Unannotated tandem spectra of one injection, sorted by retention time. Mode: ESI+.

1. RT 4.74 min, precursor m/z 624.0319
peak_mz RA
393.969 27
413.976 24
415.971 23
455.985 27
475.991 28
477.988 48
540.005 118
558.014 37
622.029 999

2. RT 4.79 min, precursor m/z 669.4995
peak_mz RA
123.118 71
133.071 71
140.993 87
173.095 82
250.915 75
334.992 80
346.958 69
451.711 73
458.695 73
477.984 133
499.559 69
522.306 73
540.006 112
602.017 151
622.027 999
623.026 265
624.045 127
625.039 77

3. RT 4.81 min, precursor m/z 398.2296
peak_mz RA
110.072 78
113.964 159
115.959 999
133.971 140
229.921 92
247.933 108
269.934 78
287.944 81
290.924 76
295.972 77
305.979 102
311.946 83
313.941 85
326.988 76
353.956 101
373.963 145
393.970 100
395.963 77

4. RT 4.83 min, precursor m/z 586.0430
peak_mz RA
145.013 108
183.149 109
209.037 104
228.142 104
266.061 109
285.951 125
316.953 103
332.940 103
335.968 103
357.207 114
431.991 116
436.119 108
475.996 156
506.210 114
507.234 119
516.914 125
558.011 999
586.050 350

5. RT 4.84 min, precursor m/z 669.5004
peak_mz RA
258.142 82
351.954 73
402.477 71
415.978 119
440.184 72
477.992 70
483.182 90
520.087 73
540.007 173
540.993 86
545.759 70
582.026 119
602.023 262
622.025 999
622.103 110
623.025 254
623.100 70
633.935 75

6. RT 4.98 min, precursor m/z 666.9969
peak_mz RA
115.958 35
116.074 40
226.167 39
264.873 37
330.948 38
359.238 36
379.119 40
415.976 37
469.663 39
476.411 36
477.988 54
493.261 36
540.002 149
541.015 67
602.025 37
622.025 999
623.028 219
624.031 77

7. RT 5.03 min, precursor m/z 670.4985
peak_mz RA
55.061 138
249.035 115
295.191 94
354.945 105
367.121 117
369.001 112
415.980 96
421.426 115
435.970 100
477.990 241
531.779 149
535.144 112
540.004 157
541.001 165
562.000 98
602.021 170
622.026 999
623.030 353

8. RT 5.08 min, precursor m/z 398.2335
peak_mz RA
113.963 129
115.959 999
133.968 191
165.001 81
186.960 86
245.936 126
247.932 158
274.973 96
277.969 123
288.927 117
311.944 110
313.943 82
316.983 86
329.954 86
336.949 88
373.964 170
393.975 88
395.962 91

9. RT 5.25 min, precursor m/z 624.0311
peak_mz RA
393.968 33
455.986 21
475.992 30
477.988 47
540.004 125
558.015 38
622.029 999
624.031 23

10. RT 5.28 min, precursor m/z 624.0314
peak_mz RA
393.969 27
455.985 27
475.992 27
477.988 51
540.004 116
558.014 40
622.029 999

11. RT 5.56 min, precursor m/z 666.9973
peak_mz RA
129.109 110
157.106 99
159.125 110
197.122 102
208.104 95
212.138 114
260.087 105
296.877 131
329.124 102
335.232 101
346.950 101
486.530 98
500.964 98
540.006 255
541.023 108
622.028 999
622.095 108
623.027 237

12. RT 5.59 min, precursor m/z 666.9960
peak_mz RA
136.076 100
158.968 107
169.132 106
172.105 94
245.105 102
257.118 94
392.916 103
415.972 94
453.271 94
456.098 97
477.987 249
481.139 94
530.217 100
539.990 124
602.015 97
622.025 999
622.104 97
623.031 355

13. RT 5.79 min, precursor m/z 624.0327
peak_mz RA
331.953 20
393.969 31
413.975 22
455.986 29
475.992 30
477.988 45
540.004 119
558.015 42
622.029 999
624.032 21

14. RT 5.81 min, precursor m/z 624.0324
peak_mz RA
393.969 28
415.971 21
455.986 23
475.992 28
477.988 47
540.005 117
558.014 36
622.029 999

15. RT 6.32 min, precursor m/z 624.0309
peak_mz RA
393.970 26
415.971 21
455.984 23
475.992 29
477.988 49
540.004 125
558.015 42
622.029 999

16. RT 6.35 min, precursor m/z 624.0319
peak_mz RA
331.952 21
393.969 31
413.976 21
415.970 20
455.985 26
475.992 36
477.988 54
540.004 120
558.015 38
622.029 999
624.033 22

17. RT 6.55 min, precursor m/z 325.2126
peak_mz RA
93.070 142
95.085 132
121.113 99
126.968 118
139.112 132
155.087 94
175.070 118
181.096 92
192.152 103
228.189 110
281.148 152
285.179 168
285.275 103
287.230 99
295.133 144
307.230 92
323.206 101
325.211 999

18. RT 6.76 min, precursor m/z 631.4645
peak_mz RA
127.073 106
167.991 111
214.155 109
231.936 132
281.148 111
283.262 123
285.091 120
301.137 172
321.235 245
325.213 243
327.228 999
328.229 476
329.243 205
335.245 127
341.117 109
343.224 156
351.252 318
359.230 108

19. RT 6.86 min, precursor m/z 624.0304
peak_mz RA
393.969 29
455.985 27
475.991 26
477.987 38
540.003 118
558.014 41
622.028 999
624.031 21

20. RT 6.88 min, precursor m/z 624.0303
peak_mz RA
393.969 29
455.984 24
475.991 32
477.987 43
540.004 119
558.014 41
622.028 999
624.032 21

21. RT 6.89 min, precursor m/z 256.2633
peak_mz RA
91.051 81
95.048 97
116.102 80
120.080 93
125.098 89
135.117 79
137.089 81
155.062 81
161.130 93
175.146 89
187.113 85
193.090 80
199.074 90
199.119 130
201.045 84
238.165 81
254.184 83
256.261 999

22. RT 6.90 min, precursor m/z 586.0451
peak_mz RA
133.085 151
168.001 138
230.827 103
241.944 108
248.976 123
287.125 128
301.145 111
330.243 113
351.258 110
373.968 146
455.985 173
475.989 246
495.994 139
504.016 108
558.012 999
558.071 239
559.015 239
586.040 483

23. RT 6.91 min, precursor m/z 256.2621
peak_mz RA
97.106 118
102.091 164
103.091 94
119.087 201
131.084 94
137.096 94
143.014 87
143.085 179
149.135 97
157.071 111
159.120 102
172.169 107
173.095 89
184.091 106
197.060 104
197.113 141
218.159 121
256.263 999

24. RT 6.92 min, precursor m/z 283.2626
peak_mz RA
105.070 456
131.085 470
133.100 386
149.130 999
156.091 450
157.101 532
163.147 391
169.103 391
171.078 669
171.116 552
173.131 535
199.147 570
201.122 403
213.163 549
215.143 535
242.159 403
257.232 374
267.209 523

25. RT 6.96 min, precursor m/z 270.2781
peak_mz RA
121.067 999
123.115 445
129.071 423
131.085 637
135.078 554
145.100 565
149.100 461
151.115 395
157.102 560
161.125 445
171.112 681
188.118 746
189.166 434
201.165 686
203.138 703
215.140 571
258.194 801
270.281 961

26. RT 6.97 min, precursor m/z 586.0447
peak_mz RA
281.255 111
290.026 109
301.211 104
301.253 112
302.154 109
325.231 150
331.943 130
371.958 107
385.181 117
393.972 205
455.983 122
475.995 109
479.000 125
517.000 130
558.011 999
559.011 256
560.009 121
586.048 503

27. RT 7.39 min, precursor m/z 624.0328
peak_mz RA
393.969 41
413.976 21
415.972 26
455.986 29
475.992 27
477.988 57
540.005 133
558.015 50
622.029 999
624.031 26

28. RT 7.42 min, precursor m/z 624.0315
peak_mz RA
393.970 40
413.977 27
415.970 27
455.988 23
475.993 31
477.988 53
540.005 123
558.015 45
622.029 999
624.033 25

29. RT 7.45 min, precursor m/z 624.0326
peak_mz RA
393.970 37
413.975 27
455.986 28
475.992 30
477.988 62
540.005 128
558.014 36
622.029 999
624.033 26

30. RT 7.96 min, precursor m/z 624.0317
peak_mz RA
331.952 21
393.969 26
455.986 26
475.993 32
477.987 45
540.004 120
558.015 33
622.029 999
624.031 24

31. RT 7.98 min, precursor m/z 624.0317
peak_mz RA
393.970 29
455.985 24
475.992 28
477.988 43
540.004 128
558.013 41
622.029 999
624.033 23

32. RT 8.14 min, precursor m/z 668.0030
peak_mz RA
168.977 70
265.119 69
287.085 69
322.751 72
337.201 69
346.880 70
391.201 70
409.197 71
429.322 78
477.980 69
540.004 147
602.004 83
622.028 999
622.149 79
623.021 281
641.012 71
648.983 81
660.881 83

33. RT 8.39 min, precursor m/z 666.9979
peak_mz RA
101.073 73
184.123 73
203.084 76
229.150 84
253.181 69
267.132 80
366.025 64
392.357 78
434.436 69
440.289 68
453.165 67
463.968 80
477.991 144
540.003 77
582.091 68
602.017 111
622.027 999
623.028 173

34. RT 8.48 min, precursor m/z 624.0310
peak_mz RA
393.970 31
415.971 20
455.985 26
475.993 29
477.988 45
540.004 123
558.015 42
622.029 999
624.033 22

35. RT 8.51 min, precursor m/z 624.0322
peak_mz RA
393.969 32
415.969 23
455.986 25
475.992 25
477.987 51
540.004 116
558.015 44
622.029 999
624.032 22

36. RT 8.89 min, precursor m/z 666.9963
peak_mz RA
110.071 62
161.042 74
165.947 63
246.915 66
295.088 74
331.961 60
356.204 60
393.978 66
441.228 61
477.984 75
540.000 129
558.005 67
558.040 75
598.792 60
602.014 114
618.298 64
622.026 999
623.028 248

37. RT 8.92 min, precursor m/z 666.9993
peak_mz RA
252.928 54
286.082 40
332.219 37
389.983 40
393.974 43
416.191 40
474.115 38
477.988 36
509.327 38
540.005 129
557.875 39
558.012 45
602.018 94
622.028 999
622.209 37
623.028 163
624.040 47
641.510 47

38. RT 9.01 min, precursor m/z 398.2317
peak_mz RA
115.959 999
131.974 95
133.970 168
157.968 92
185.949 94
229.917 93
247.934 95
267.941 108
271.934 111
290.925 146
308.976 103
313.944 126
316.979 106
331.958 104
333.948 142
373.960 121
393.968 102
395.969 98

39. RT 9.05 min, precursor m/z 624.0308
peak_mz RA
393.970 27
413.975 23
455.986 26
475.992 27
477.987 55
540.004 122
558.015 36
622.029 999

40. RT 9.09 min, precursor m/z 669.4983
peak_mz RA
87.879 72
115.965 68
289.942 64
300.332 60
329.965 67
367.899 71
416.950 76
433.972 75
477.987 61
478.170 65
503.699 69
540.006 215
558.012 63
582.021 65
602.022 181
622.025 999
623.032 198
624.040 83

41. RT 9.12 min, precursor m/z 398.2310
peak_mz RA
113.964 111
115.959 999
117.959 130
133.971 208
269.932 135
274.929 136
287.953 98
289.945 181
295.975 119
309.955 98
311.945 128
316.978 98
331.953 103
332.944 108
355.951 114
373.965 127
393.967 149
395.977 100

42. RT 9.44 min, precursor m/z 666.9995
peak_mz RA
204.973 99
211.025 97
233.125 85
266.126 92
312.190 85
360.864 92
411.194 85
415.992 85
428.811 99
440.242 84
473.808 88
477.982 101
519.529 84
519.983 87
522.283 87
540.009 182
622.026 999
623.027 336

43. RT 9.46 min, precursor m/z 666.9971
peak_mz RA
130.109 92
181.131 94
209.095 121
259.005 98
265.073 107
266.126 115
268.984 100
314.166 95
341.247 112
450.959 98
457.198 94
525.983 104
540.002 92
577.243 92
622.025 999
623.031 177
624.036 113
628.811 94

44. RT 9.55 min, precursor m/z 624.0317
peak_mz RA
393.968 29
413.974 21
415.971 21
455.986 24
475.992 32
477.987 48
540.004 116
558.015 39
622.029 999
624.030 20

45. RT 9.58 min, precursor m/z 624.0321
peak_mz RA
393.969 30
413.977 26
455.986 24
475.992 28
477.988 49
540.004 110
558.015 41
622.029 999
624.031 21

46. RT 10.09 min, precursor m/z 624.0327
peak_mz RA
393.969 28
413.976 21
455.987 22
475.993 29
477.987 52
540.005 116
558.014 41
622.029 999
624.032 21

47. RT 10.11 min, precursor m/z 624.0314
peak_mz RA
393.969 33
413.975 21
415.971 23
455.986 26
475.992 29
477.988 48
540.004 134
558.014 44
622.029 999
624.033 20

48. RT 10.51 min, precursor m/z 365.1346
peak_mz RA
128.838 120
133.101 134
147.113 219
159.121 124
165.093 122
169.989 110
184.167 114
197.091 110
197.133 116
201.167 114
238.169 122
305.161 140
325.127 118
327.195 171
327.225 142
350.332 122
363.190 130
365.134 999

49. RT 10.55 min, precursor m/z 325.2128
peak_mz RA
95.089 144
97.063 167
100.074 160
112.041 167
113.110 185
115.052 142
126.058 135
136.118 135
147.114 162
153.091 158
174.158 165
177.170 155
185.161 162
202.172 146
212.144 160
230.115 155
323.197 176
325.212 999

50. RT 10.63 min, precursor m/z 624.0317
peak_mz RA
393.970 31
413.976 21
455.986 24
475.992 24
477.988 47
540.005 108
558.015 34
622.029 999
624.032 22

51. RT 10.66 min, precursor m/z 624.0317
peak_mz RA
393.969 29
415.971 24
455.986 23
475.992 26
477.988 49
540.005 119
558.015 34
622.028 999
624.031 23

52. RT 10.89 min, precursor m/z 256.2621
peak_mz RA
102.090 135
109.098 50
111.079 63
115.965 68
116.104 63
116.138 56
120.080 50
134.103 49
144.145 54
154.061 51
155.084 50
158.153 99
170.100 72
172.087 57
175.117 55
186.181 53
210.139 54
256.261 999

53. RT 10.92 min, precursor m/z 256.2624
peak_mz RA
100.074 86
105.085 97
121.089 92
123.092 89
131.086 115
133.098 91
139.110 87
145.097 153
149.137 94
155.082 94
170.152 99
183.116 95
196.065 113
212.121 94
219.020 86
237.163 89
254.232 94
256.263 999

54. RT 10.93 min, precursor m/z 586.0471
peak_mz RA
127.991 83
234.142 102
301.140 114
302.139 122
312.001 80
323.080 80
327.228 106
393.968 193
402.984 86
413.976 114
455.993 109
475.991 116
494.005 93
503.057 82
556.660 81
558.012 999
559.018 148
586.048 141

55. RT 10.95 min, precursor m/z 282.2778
peak_mz RA
109.102 728
119.083 714
128.106 635
134.094 771
135.117 592
142.079 635
143.084 763
145.100 642
149.020 913
150.024 949
156.137 621
169.097 599
187.112 999
211.142 885
240.265 606
243.228 720
257.189 714
282.275 657

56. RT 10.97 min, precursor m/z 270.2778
peak_mz RA
97.065 225
103.059 164
111.078 195
135.079 473
145.102 200
147.116 289
148.088 210
157.100 563
159.117 451
163.107 215
169.103 177
187.146 200
201.163 344
213.130 162
215.142 237
255.209 151
258.196 999
270.277 270

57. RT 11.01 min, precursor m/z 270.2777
peak_mz RA
93.072 125
102.092 123
111.080 143
119.088 233
121.098 104
131.085 132
145.102 275
159.114 222
161.094 122
185.135 164
187.112 125
188.118 229
189.161 123
201.162 361
240.150 108
255.208 115
258.195 999
270.277 440

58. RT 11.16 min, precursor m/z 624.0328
peak_mz RA
393.969 31
455.985 26
475.992 28
477.988 49
540.005 110
558.015 37
622.029 999

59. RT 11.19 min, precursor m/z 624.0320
peak_mz RA
393.969 32
413.975 24
415.972 21
455.986 24
475.993 28
477.987 49
540.006 121
558.015 42
622.029 999
624.033 26

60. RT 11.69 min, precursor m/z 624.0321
peak_mz RA
393.969 43
413.976 21
415.971 27
455.986 35
475.993 30
477.988 58
540.005 160
541.007 24
558.014 43
622.029 999
624.033 22

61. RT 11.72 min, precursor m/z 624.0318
peak_mz RA
331.954 25
393.969 42
415.972 23
455.987 27
475.992 25
477.989 53
540.005 123
558.016 38
622.029 999
624.031 24

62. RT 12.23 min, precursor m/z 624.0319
peak_mz RA
393.970 32
455.985 22
475.993 28
477.987 51
540.004 132
558.015 39
622.028 999
624.031 20

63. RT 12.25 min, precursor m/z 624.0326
peak_mz RA
393.970 43
413.975 20
455.986 22
475.992 27
477.988 52
540.004 113
558.014 38
622.029 999
624.032 20

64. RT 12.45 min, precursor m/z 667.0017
peak_mz RA
113.106 69
129.100 67
188.050 69
249.136 76
270.986 74
291.939 75
329.951 87
410.702 69
434.279 72
468.824 77
477.988 96
478.258 69
558.012 148
563.015 74
602.024 192
622.025 999
622.112 75
623.035 212

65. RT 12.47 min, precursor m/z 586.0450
peak_mz RA
118.068 192
136.077 179
204.971 165
210.996 192
227.119 184
241.876 162
374.428 167
381.147 158
384.678 167
436.693 160
455.984 189
475.991 296
481.266 189
517.787 160
526.718 167
539.430 165
558.016 999
586.051 344

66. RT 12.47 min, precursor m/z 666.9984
peak_mz RA
98.993 70
136.076 68
161.004 84
185.128 74
230.070 87
301.125 71
313.217 64
335.033 69
340.986 66
341.687 72
420.863 64
465.760 63
500.844 64
504.253 67
540.007 66
602.017 161
622.025 999
623.037 140

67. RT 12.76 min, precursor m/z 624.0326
peak_mz RA
393.969 31
413.975 23
455.986 22
475.992 29
477.988 50
540.004 127
558.014 37
622.029 999
624.033 22

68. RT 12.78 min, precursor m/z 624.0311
peak_mz RA
393.970 27
455.986 23
475.992 25
477.989 49
540.005 120
558.015 32
622.029 999
624.032 20

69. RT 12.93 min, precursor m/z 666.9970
peak_mz RA
188.052 43
204.914 57
269.947 54
290.077 43
305.897 44
319.105 44
411.975 50
413.983 43
456.001 54
459.207 51
477.985 83
540.006 131
579.796 70
602.022 224
622.029 999
623.025 208
624.030 74
657.502 44

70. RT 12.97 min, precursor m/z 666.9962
peak_mz RA
131.975 65
252.151 46
290.006 64
375.217 50
376.982 54
382.288 46
393.958 58
498.982 49
540.004 94
542.944 48
552.845 62
558.011 98
567.423 70
602.023 119
622.027 999
623.027 170
636.967 53
655.954 56

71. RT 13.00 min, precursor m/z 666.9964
peak_mz RA
141.982 41
215.125 42
283.948 42
308.929 47
333.946 41
338.941 41
413.974 49
428.865 59
455.984 47
476.000 50
477.987 50
491.066 42
540.003 129
602.015 65
622.028 999
623.025 190
624.037 55
628.961 50

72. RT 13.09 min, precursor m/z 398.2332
peak_mz RA
113.962 126
115.959 999
116.956 85
133.969 391
185.946 86
228.913 90
271.955 88
307.974 82
309.949 86
311.945 179
313.942 107
316.949 78
317.982 101
326.987 94
331.955 205
353.954 151
375.956 135
393.967 208

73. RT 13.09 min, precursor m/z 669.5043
peak_mz RA
289.942 86
329.955 74
364.938 69
393.974 72
458.938 74
511.483 81
514.346 73
516.562 76
540.003 237
540.997 106
557.999 73
558.031 69
584.794 67
602.023 163
622.028 999
623.030 159
624.018 68
649.424 68

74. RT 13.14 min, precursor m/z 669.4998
peak_mz RA
206.999 55
258.049 55
292.918 63
323.992 56
330.088 55
331.216 55
393.978 61
396.954 64
416.962 60
540.009 144
549.159 59
582.024 59
596.145 60
600.346 57
602.018 135
622.025 999
622.160 65
623.028 241

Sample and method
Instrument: maXis
Run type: blank
Study: Cave Bacteria Metabolic Profiling
Tags: Cave Bacteria
